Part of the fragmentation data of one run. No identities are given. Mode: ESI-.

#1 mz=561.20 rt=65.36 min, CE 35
{189.130 0.157, 233.133 0.072, 262.229 0.191, 307.249 0.137, 375.071 0.168, 413.419 0.227, 430.472 0.227, 446.777 0.094, 449.153 0.166, 454.876 0.100, 463.969 0.205, 471.221 0.210, 474.867 0.094, 481.301 0.135, 497.202 0.094, 507.515 0.255, 514.888 1.000, 516.496 0.126, 517.509 0.232, 531.742 0.257, 542.802 0.086, 543.426 0.551}

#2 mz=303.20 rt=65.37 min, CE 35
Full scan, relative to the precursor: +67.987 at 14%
{267.191 0.022, 285.208 1.000, 287.310 0.025}

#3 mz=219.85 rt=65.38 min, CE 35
{146.941 0.111, 163.150 0.033, 173.020 1.000, 173.852 0.267, 175.127 0.045, 175.989 0.031, 176.924 0.029, 182.789 0.069, 204.790 0.183}

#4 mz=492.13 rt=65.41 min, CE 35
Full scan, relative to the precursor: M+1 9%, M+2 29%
{240.120 0.030, 366.715 0.028, 412.221 0.026, 436.684 0.038, 445.539 0.127, 446.341 0.074, 447.321 0.024, 448.417 0.061, 454.369 0.348, 455.283 0.227, 456.294 1.000, 457.117 0.106, 463.478 0.024, 473.496 0.029, 474.386 0.067}

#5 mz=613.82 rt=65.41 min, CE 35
{271.192 0.163, 281.947 0.320, 325.159 0.138, 343.356 0.185, 397.075 0.078, 478.342 0.074, 517.008 0.154, 523.447 0.067, 525.405 0.092, 529.934 0.057, 566.852 0.235, 567.966 0.341, 568.887 0.172, 578.087 0.226, 585.395 0.096, 595.326 1.000, 596.116 0.588, 597.170 0.110, 610.142 0.089}

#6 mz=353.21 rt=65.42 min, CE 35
{225.885 0.024, 236.939 0.021, 285.054 0.052, 307.208 0.051, 308.063 0.022, 309.180 0.139, 315.912 0.051, 317.311 0.079, 319.123 0.041, 335.344 1.000, 337.269 0.186}

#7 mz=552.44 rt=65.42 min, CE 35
{221.799 0.601, 270.971 0.102, 283.056 0.131, 315.234 0.177, 370.119 0.161, 391.266 0.122, 446.994 0.222, 454.184 0.167, 456.317 0.986, 477.827 0.365, 506.145 0.507, 506.837 0.118, 508.977 0.124, 512.040 0.136, 514.961 0.290, 516.022 1.000, 517.155 0.158, 524.370 0.407, 529.535 0.102, 534.103 0.421, 535.702 0.168, 542.647 0.104}

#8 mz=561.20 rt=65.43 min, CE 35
{298.997 0.174, 309.123 0.135, 341.157 0.230, 379.090 0.210, 388.088 0.196, 429.264 0.214, 465.425 0.509, 472.399 0.229, 473.304 0.205, 473.914 0.164, 474.835 0.524, 487.295 0.164, 515.262 0.901, 516.574 0.251, 517.680 0.135, 519.261 0.135, 524.268 0.318, 525.347 0.550, 542.464 0.142, 543.394 1.000, 550.924 0.143, 552.676 0.443}

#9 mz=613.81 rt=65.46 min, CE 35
{257.176 0.125, 298.950 0.117, 363.992 0.565, 472.258 0.258, 485.464 0.072, 517.011 0.396, 523.729 0.322, 525.978 0.346, 539.163 0.482, 540.794 0.116, 553.320 0.166, 554.783 0.086, 556.897 0.224, 567.022 0.537, 567.806 1.000, 577.525 0.168, 580.499 0.054, 589.094 0.219, 590.639 0.188, 595.292 0.193, 596.254 0.443, 597.039 0.137}

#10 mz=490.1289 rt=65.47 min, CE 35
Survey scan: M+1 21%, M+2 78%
{202.950 0.024, 328.183 0.031, 401.231 0.022, 401.889 0.035, 418.136 0.034, 424.010 0.023, 430.759 0.038, 445.444 0.223, 446.517 0.149, 454.259 0.499, 455.276 0.172, 456.213 1.000, 457.307 0.053, 473.235 0.045, 474.289 0.110, 477.368 0.040}

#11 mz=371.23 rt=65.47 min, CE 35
{127.115 0.023, 128.956 0.022, 201.074 0.039, 271.216 0.026, 287.156 0.023, 299.939 0.033, 307.260 0.053, 311.196 0.026, 325.110 0.024, 335.269 0.131, 343.050 0.026, 353.234 1.000, 355.177 0.050}

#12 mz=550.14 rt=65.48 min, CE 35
{199.965 0.035, 201.857 0.054, 219.851 0.396, 268.763 0.037, 275.014 0.100, 386.097 0.038, 406.261 0.046, 409.352 0.040, 424.255 0.083, 437.186 0.044, 454.288 0.799, 460.051 0.105, 462.067 0.052, 466.266 0.090, 487.350 0.035, 502.283 0.117, 504.081 0.042, 506.177 0.049, 514.073 1.000, 515.208 0.043, 532.246 0.119, 533.082 0.085}

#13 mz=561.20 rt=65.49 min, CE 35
{188.773 0.144, 261.997 0.091, 300.951 0.163, 367.231 0.152, 430.026 0.277, 431.127 0.139, 437.473 0.087, 447.083 0.175, 473.359 0.125, 475.973 0.160, 480.204 0.587, 488.905 0.186, 497.024 0.262, 514.339 0.752, 515.286 1.000, 517.627 0.124, 524.606 0.086, 525.355 0.380, 531.161 0.124, 541.381 0.416, 543.075 0.679, 551.527 0.295}

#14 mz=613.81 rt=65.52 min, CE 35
{336.779 0.566, 357.040 0.159, 371.448 0.219, 397.963 0.244, 409.151 0.216, 448.078 0.580, 469.422 0.206, 504.296 0.182, 505.412 0.225, 518.136 0.251, 519.116 0.183, 523.024 0.183, 529.253 0.211, 540.361 0.360, 566.604 0.678, 567.551 1.000, 571.128 0.189, 576.591 0.165, 586.049 0.220, 591.959 0.205, 595.092 0.435, 596.092 0.892}

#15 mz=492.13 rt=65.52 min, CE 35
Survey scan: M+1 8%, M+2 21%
{175.015 0.046, 315.332 0.022, 361.134 0.026, 434.958 0.020, 445.314 0.123, 446.204 0.060, 448.350 0.024, 454.339 0.390, 455.262 0.065, 456.278 1.000, 457.171 0.043, 473.552 0.081, 474.267 0.028, 488.139 0.028}

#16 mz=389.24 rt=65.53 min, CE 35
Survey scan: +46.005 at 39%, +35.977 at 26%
{219.174 0.080, 229.277 0.077, 253.139 0.063, 268.049 0.090, 275.094 0.042, 287.081 0.038, 293.139 0.050, 295.189 0.057, 301.255 0.048, 303.164 0.067, 322.979 0.146, 327.053 0.115, 343.084 0.212, 345.346 0.146, 346.370 0.039, 353.247 0.146, 354.050 0.062, 356.157 0.058, 369.708 0.062, 371.362 1.000, 372.168 0.067, 373.214 0.052}

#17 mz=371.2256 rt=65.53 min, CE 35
{212.976 0.023, 216.938 0.024, 283.083 0.033, 285.332 0.031, 299.082 0.021, 301.315 0.033, 311.207 0.077, 313.125 0.021, 315.205 0.031, 325.160 0.057, 327.222 0.123, 328.404 0.022, 335.281 0.084, 353.307 1.000, 355.349 0.028}

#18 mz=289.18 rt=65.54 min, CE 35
{245.109 0.020, 271.184 1.000, 273.143 0.020}

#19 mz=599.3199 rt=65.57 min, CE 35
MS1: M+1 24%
{241.007 0.543, 283.339 1.000, 315.172 0.585, 333.083 0.108, 419.335 0.484, 469.398 0.041, 482.737 0.024, 511.227 0.020, 528.668 0.040, 531.276 0.026, 538.512 0.032, 553.245 0.172, 553.891 0.033, 561.187 0.074, 562.675 0.031, 577.460 0.129, 580.485 0.023, 581.356 0.046, 583.245 0.046}

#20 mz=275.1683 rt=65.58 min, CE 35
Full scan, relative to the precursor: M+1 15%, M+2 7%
{257.225 1.000, 259.175 0.023}

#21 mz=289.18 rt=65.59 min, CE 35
{271.188 1.000, 273.241 0.022}

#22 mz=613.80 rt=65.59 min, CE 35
{244.829 0.135, 347.951 0.156, 370.273 0.298, 398.890 0.259, 428.659 0.393, 445.280 0.220, 467.236 0.235, 485.593 0.148, 493.148 0.136, 498.075 0.242, 499.319 0.246, 512.147 0.355, 517.533 0.760, 526.150 0.212, 537.431 0.234, 567.057 0.695, 567.936 0.901, 569.181 0.188, 577.641 0.330, 583.443 0.743, 595.130 1.000, 596.261 0.451}

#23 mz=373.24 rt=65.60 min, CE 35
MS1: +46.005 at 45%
{229.238 0.038, 241.257 0.073, 255.995 0.057, 289.276 0.023, 300.962 0.040, 313.218 0.044, 315.309 0.031, 321.292 0.027, 327.252 0.178, 328.717 0.079, 329.324 0.050, 330.985 0.035, 335.197 0.026, 336.930 0.113, 337.798 0.071, 355.318 1.000, 357.298 0.124}

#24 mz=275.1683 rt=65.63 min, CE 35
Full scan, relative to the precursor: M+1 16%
{257.232 1.000, 259.230 0.023}

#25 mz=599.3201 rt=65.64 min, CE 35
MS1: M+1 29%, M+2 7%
{184.094 0.058, 238.998 0.056, 241.157 0.413, 260.975 0.080, 293.187 0.070, 315.145 0.620, 333.372 0.066, 419.276 1.000, 438.120 0.066, 502.284 0.042, 508.836 0.063, 524.420 0.054, 525.364 0.065, 535.903 0.052, 541.356 0.116, 546.330 0.064, 552.920 0.047, 554.797 0.061, 563.005 0.085, 563.652 0.071, 581.009 0.320, 581.623 0.080}

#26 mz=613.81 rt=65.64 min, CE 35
{241.280 0.386, 254.785 0.174, 313.249 0.314, 315.356 0.139, 318.956 0.145, 388.295 0.149, 472.894 0.244, 492.755 0.183, 514.276 0.263, 528.046 0.240, 530.262 0.505, 533.496 0.181, 546.382 0.318, 551.281 0.099, 567.355 1.000, 569.200 0.501, 569.899 0.117, 577.120 0.418, 578.149 0.400, 593.329 0.135, 595.601 0.245, 596.315 0.239}

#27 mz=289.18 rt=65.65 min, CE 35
{245.041 0.020, 271.251 1.000}

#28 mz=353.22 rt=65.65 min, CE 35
{166.969 0.026, 213.220 0.041, 259.259 0.102, 263.032 0.032, 269.126 0.039, 277.301 0.024, 307.070 0.123, 309.213 0.108, 311.697 0.030, 315.033 0.047, 315.809 0.037, 317.134 0.161, 335.326 1.000, 337.308 0.197}

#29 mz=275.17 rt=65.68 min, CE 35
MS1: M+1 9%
{257.198 1.000, 259.215 0.025}

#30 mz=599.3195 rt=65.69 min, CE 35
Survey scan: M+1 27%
{223.052 0.137, 241.158 0.377, 256.972 0.086, 283.319 1.000, 289.252 0.063, 315.101 0.751, 339.316 0.106, 419.341 0.220, 471.321 0.041, 478.510 0.156, 479.127 0.047, 483.426 0.027, 513.041 0.096, 542.065 0.025, 552.764 0.201, 553.477 0.035, 555.317 0.094, 561.357 0.130, 563.014 0.136, 580.790 0.082, 581.465 0.110, 582.311 0.224}

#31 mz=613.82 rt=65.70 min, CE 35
{336.860 0.289, 395.254 0.511, 457.184 0.477, 481.856 0.308, 486.508 0.703, 512.341 0.269, 517.189 1.000, 521.587 0.496, 523.798 0.300, 525.091 0.953, 529.812 0.989, 535.667 0.500, 550.229 0.253, 553.160 0.475, 555.970 0.451, 567.595 0.522, 568.446 0.327, 569.451 0.660, 575.304 0.234, 577.667 0.290, 594.930 0.884, 595.583 0.276}

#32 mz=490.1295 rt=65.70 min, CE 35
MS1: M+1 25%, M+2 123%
{333.272 0.021, 366.018 0.021, 394.440 0.036, 395.058 0.022, 402.067 0.024, 428.018 0.021, 429.686 0.022, 443.406 0.155, 445.136 0.022, 447.417 0.020, 452.215 0.044, 454.178 1.000, 455.393 0.040, 472.068 0.056}

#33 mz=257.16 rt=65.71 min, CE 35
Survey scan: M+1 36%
{117.107 0.021, 127.104 0.042, 128.896 0.042, 137.044 0.035, 141.113 0.051, 163.049 0.047, 164.949 0.023, 168.932 0.040, 188.934 0.033, 197.224 0.164, 211.108 0.119, 213.127 1.000, 215.150 0.024, 221.175 0.214, 221.963 0.023, 229.127 0.077, 239.061 0.914, 241.101 0.480, 242.082 0.073, 243.053 0.033}

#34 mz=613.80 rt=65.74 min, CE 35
{302.322 0.063, 309.209 0.089, 317.327 0.206, 354.735 0.150, 370.804 0.110, 384.272 0.048, 403.361 0.058, 440.804 0.150, 490.121 0.101, 515.330 0.169, 522.910 0.076, 548.086 0.078, 550.416 0.102, 567.104 0.295, 568.362 0.115, 577.522 0.171, 583.972 0.105, 591.419 0.143, 593.287 0.078, 595.706 1.000}

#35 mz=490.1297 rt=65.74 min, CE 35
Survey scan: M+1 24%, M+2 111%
{348.119 0.023, 348.954 0.028, 389.301 0.021, 399.196 0.033, 416.983 0.023, 443.365 0.060, 444.024 0.031, 445.974 0.021, 452.250 0.078, 454.213 1.000, 471.381 0.025, 472.167 0.059}

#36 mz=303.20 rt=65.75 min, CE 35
{259.103 0.048, 267.853 0.033, 285.172 1.000, 287.206 0.027}

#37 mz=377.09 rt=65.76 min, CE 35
{153.104 0.045, 161.043 0.960, 177.093 0.072, 179.048 0.168, 203.103 0.034, 243.123 0.049, 281.186 0.050, 293.107 0.072, 297.218 0.119, 302.813 0.065, 313.077 0.086, 314.235 0.064, 315.309 0.039, 316.803 0.204, 329.131 0.273, 331.311 0.403, 333.001 0.324, 341.224 0.572, 342.287 0.130, 349.248 0.156, 358.190 0.221, 359.163 1.000}

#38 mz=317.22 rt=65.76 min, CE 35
{146.946 0.021, 244.877 0.028, 270.889 0.041, 273.126 0.045, 281.294 0.029, 299.229 1.000, 301.351 0.034}

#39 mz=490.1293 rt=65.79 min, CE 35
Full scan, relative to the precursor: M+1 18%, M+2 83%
{195.061 0.022, 415.682 0.021, 443.343 0.083, 444.480 0.055, 452.145 0.094, 453.702 0.053, 454.320 1.000, 455.393 0.024, 471.507 0.049, 473.245 0.047}

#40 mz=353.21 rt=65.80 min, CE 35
{193.153 0.029, 197.129 0.039, 211.945 0.022, 251.251 0.022, 256.887 0.021, 259.185 0.038, 271.283 0.030, 309.176 0.061, 315.088 0.025, 316.075 0.060, 317.238 0.046, 321.219 0.023, 325.285 0.025, 335.296 1.000, 336.159 0.037, 337.364 0.106}

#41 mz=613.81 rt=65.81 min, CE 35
{296.995 0.200, 329.292 0.289, 333.000 0.186, 339.959 0.263, 347.235 0.549, 415.380 0.225, 440.531 0.249, 441.311 0.296, 509.076 0.184, 513.367 0.406, 523.064 0.321, 530.015 0.290, 545.159 0.784, 561.112 0.225, 567.347 1.000, 568.019 0.123, 571.021 0.133, 575.549 0.508, 576.813 0.510, 577.941 0.159, 587.096 0.378, 595.350 0.917}

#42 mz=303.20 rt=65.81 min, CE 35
{259.249 0.029, 272.902 0.021, 285.318 1.000}

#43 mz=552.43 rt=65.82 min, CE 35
{221.872 0.482, 349.962 0.119, 366.158 0.227, 378.875 0.105, 385.127 0.122, 406.760 0.152, 416.247 0.172, 444.176 0.103, 456.192 1.000, 457.382 0.173, 464.192 0.180, 480.243 0.197, 483.995 0.206, 498.272 0.108, 504.879 0.187, 506.974 0.125, 508.339 0.160, 514.179 0.737, 515.519 0.443, 516.202 0.565, 534.068 0.593, 535.497 0.264}

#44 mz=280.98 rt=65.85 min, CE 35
{96.946 0.039, 166.099 0.062, 166.983 0.080, 169.106 0.021, 187.165 0.024, 189.059 0.070, 195.169 0.025, 205.253 0.027, 219.079 0.089, 221.171 0.082, 235.109 0.173, 236.052 0.126, 237.225 0.941, 244.784 0.033, 252.189 0.111, 253.158 0.089, 261.843 0.121, 263.103 1.000, 265.106 0.452, 266.283 0.080}

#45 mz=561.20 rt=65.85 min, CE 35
{219.132 0.130, 230.990 0.201, 244.062 0.144, 294.932 0.080, 357.000 0.232, 365.086 0.107, 401.156 0.132, 441.267 0.385, 447.686 0.085, 461.299 0.195, 465.256 0.313, 466.236 0.090, 488.039 0.103, 508.605 0.644, 514.247 0.089, 514.959 0.525, 522.494 0.115, 524.593 0.306, 530.696 0.112, 532.040 0.089, 543.066 1.000, 543.939 0.330}

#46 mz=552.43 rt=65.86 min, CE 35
{166.823 0.053, 203.882 0.382, 221.963 0.149, 325.232 0.080, 361.674 0.153, 365.971 0.063, 378.116 0.162, 400.981 0.075, 437.024 0.173, 454.216 0.161, 455.093 0.069, 456.118 0.786, 460.098 0.098, 462.280 0.099, 477.077 0.126, 480.156 0.073, 484.197 0.089, 497.358 0.055, 507.078 0.117, 514.035 0.413, 516.159 1.000, 517.087 0.064}

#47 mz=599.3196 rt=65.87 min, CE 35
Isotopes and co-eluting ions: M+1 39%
{241.134 0.676, 241.999 0.059, 315.111 0.707, 336.124 0.074, 419.326 1.000, 420.282 0.209, 467.200 0.076, 479.573 0.085, 504.290 0.111, 517.109 0.131, 518.425 0.063, 527.082 0.118, 541.197 0.111, 545.018 0.056, 553.970 0.079, 554.702 0.049, 556.038 0.078, 564.058 0.170, 565.073 0.053, 571.626 0.117, 581.691 0.202, 582.645 0.204}

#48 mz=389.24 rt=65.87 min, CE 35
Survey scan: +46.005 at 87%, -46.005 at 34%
{157.069 0.102, 191.062 0.109, 233.134 0.176, 258.058 0.189, 260.876 0.162, 275.123 0.167, 289.063 0.173, 293.145 0.099, 303.148 0.128, 303.901 0.127, 313.344 0.234, 314.949 0.173, 318.192 0.156, 320.828 0.180, 329.254 0.136, 343.162 0.304, 345.038 0.197, 346.240 0.460, 353.359 0.455, 354.170 0.117, 357.426 0.115, 370.793 1.000}

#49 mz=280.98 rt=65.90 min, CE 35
{149.096 0.046, 176.829 0.039, 197.242 0.037, 218.103 0.043, 219.210 0.064, 221.010 0.051, 235.275 0.302, 235.999 0.037, 237.090 0.504, 239.061 0.192, 243.298 0.035, 244.970 0.141, 262.836 1.000, 265.185 0.531}

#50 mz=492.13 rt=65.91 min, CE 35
{396.119 0.021, 401.055 0.023, 403.256 0.035, 408.850 0.027, 434.097 0.023, 445.295 0.101, 448.366 0.021, 454.206 0.545, 456.191 1.000, 457.330 0.023, 474.115 0.103}

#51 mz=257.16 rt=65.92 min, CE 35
{141.007 0.024, 173.085 0.028, 195.230 0.054, 197.151 0.157, 203.026 0.103, 210.858 0.024, 213.124 1.000, 219.040 0.027, 221.139 0.133, 221.943 0.039, 229.205 0.096, 239.129 0.895, 241.183 0.545, 242.932 0.028}

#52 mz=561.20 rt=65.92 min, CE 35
{254.270 0.069, 295.176 0.097, 341.384 0.091, 347.177 0.282, 387.270 0.122, 425.145 0.245, 447.246 0.132, 447.887 0.077, 454.157 0.198, 456.894 0.125, 465.169 0.090, 469.882 0.076, 503.159 0.172, 515.067 1.000, 516.461 0.332, 517.143 0.102, 518.101 0.091, 524.324 0.129, 525.504 0.127, 543.055 0.263, 543.675 0.324, 558.784 0.201}

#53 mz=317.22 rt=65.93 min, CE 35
{221.269 0.028, 273.044 0.036, 281.032 0.025, 299.338 1.000, 300.065 0.023, 301.146 0.025}

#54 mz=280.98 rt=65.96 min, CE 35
{96.874 0.069, 122.878 0.045, 127.034 0.025, 171.138 0.024, 190.013 0.029, 193.235 0.141, 195.128 0.104, 197.158 0.029, 202.971 0.029, 207.045 0.036, 219.025 0.185, 220.189 0.040, 221.114 0.082, 237.188 0.510, 260.845 0.026, 263.033 1.000, 265.128 0.264}

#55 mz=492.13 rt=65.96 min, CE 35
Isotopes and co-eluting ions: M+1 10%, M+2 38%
{352.172 0.024, 396.286 0.022, 430.067 0.032, 445.229 0.180, 446.529 0.066, 448.352 0.024, 454.229 0.499, 456.241 1.000, 468.364 0.023, 473.521 0.046}

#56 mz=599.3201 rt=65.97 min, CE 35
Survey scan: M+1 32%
{222.827 0.026, 241.006 0.519, 315.162 0.605, 349.099 0.036, 419.320 1.000, 420.303 0.081, 437.732 0.039, 442.245 0.039, 445.178 0.084, 502.169 0.061, 504.374 0.086, 507.477 0.102, 542.456 0.072, 562.213 0.039, 564.134 0.114, 564.938 0.068, 565.709 0.025, 567.517 0.040, 581.700 0.198, 582.334 0.100, 582.987 0.041, 586.125 0.034}

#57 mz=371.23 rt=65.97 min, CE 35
{198.908 0.027, 213.255 0.059, 217.230 0.044, 225.193 0.021, 231.006 0.027, 277.203 0.025, 291.298 0.020, 299.206 0.025, 309.160 0.024, 325.065 0.027, 327.216 0.029, 327.999 0.026, 334.259 0.021, 335.253 0.035, 339.257 0.021, 353.324 1.000, 355.140 0.102}

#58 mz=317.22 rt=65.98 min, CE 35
{271.169 0.034, 273.008 0.024, 281.197 0.022, 299.237 1.000, 301.260 0.026}

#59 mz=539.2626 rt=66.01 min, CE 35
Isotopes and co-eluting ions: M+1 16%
{240.983 0.036, 377.344 0.610, 378.340 0.089, 397.347 0.033, 399.123 0.031, 418.196 0.025, 419.334 0.295, 439.185 0.020, 461.049 0.043, 463.000 0.040, 471.896 0.032, 485.306 0.031, 493.197 0.129, 494.530 0.034, 495.408 0.020, 501.117 0.044, 503.398 0.079, 504.263 0.052, 521.248 1.000}

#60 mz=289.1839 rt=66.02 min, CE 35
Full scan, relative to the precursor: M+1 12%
{271.231 1.000, 273.302 0.030}

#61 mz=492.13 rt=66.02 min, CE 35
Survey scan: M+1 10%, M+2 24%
{233.752 0.023, 243.035 0.036, 332.200 0.036, 345.254 0.023, 354.245 0.034, 362.267 0.021, 393.303 0.021, 436.076 0.036, 445.129 0.136, 446.057 0.129, 448.377 0.025, 454.175 0.367, 455.178 0.242, 456.351 1.000, 474.169 0.230, 475.248 0.037, 482.959 0.022, 483.780 0.043}

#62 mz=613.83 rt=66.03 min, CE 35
{177.814 0.358, 189.008 0.353, 270.085 0.548, 394.974 0.228, 402.130 0.303, 480.551 0.549, 483.176 0.327, 493.398 0.363, 498.495 0.649, 499.677 0.336, 554.582 0.588, 559.750 0.260, 565.121 0.400, 567.148 0.462, 567.974 0.417, 569.184 0.305, 570.935 0.465, 574.170 0.228, 577.076 1.000, 581.592 0.658, 591.719 0.378, 592.765 0.229}

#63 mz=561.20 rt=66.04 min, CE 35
{202.886 0.086, 366.902 0.098, 424.329 0.103, 430.200 0.197, 471.362 0.108, 473.141 0.344, 483.404 0.098, 485.322 0.107, 499.935 0.086, 500.900 0.111, 503.249 0.232, 507.367 0.107, 511.461 0.098, 515.136 0.935, 516.546 0.103, 520.296 0.333, 525.144 0.167, 529.507 0.223, 530.314 0.127, 539.996 0.312, 542.819 1.000, 543.659 0.619}

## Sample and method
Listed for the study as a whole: food metagenome, blank sample
MS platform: LTQ-FT (Thermo Fisher Scientific)
Run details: organism: food metagenome; food: Yogurt
Title: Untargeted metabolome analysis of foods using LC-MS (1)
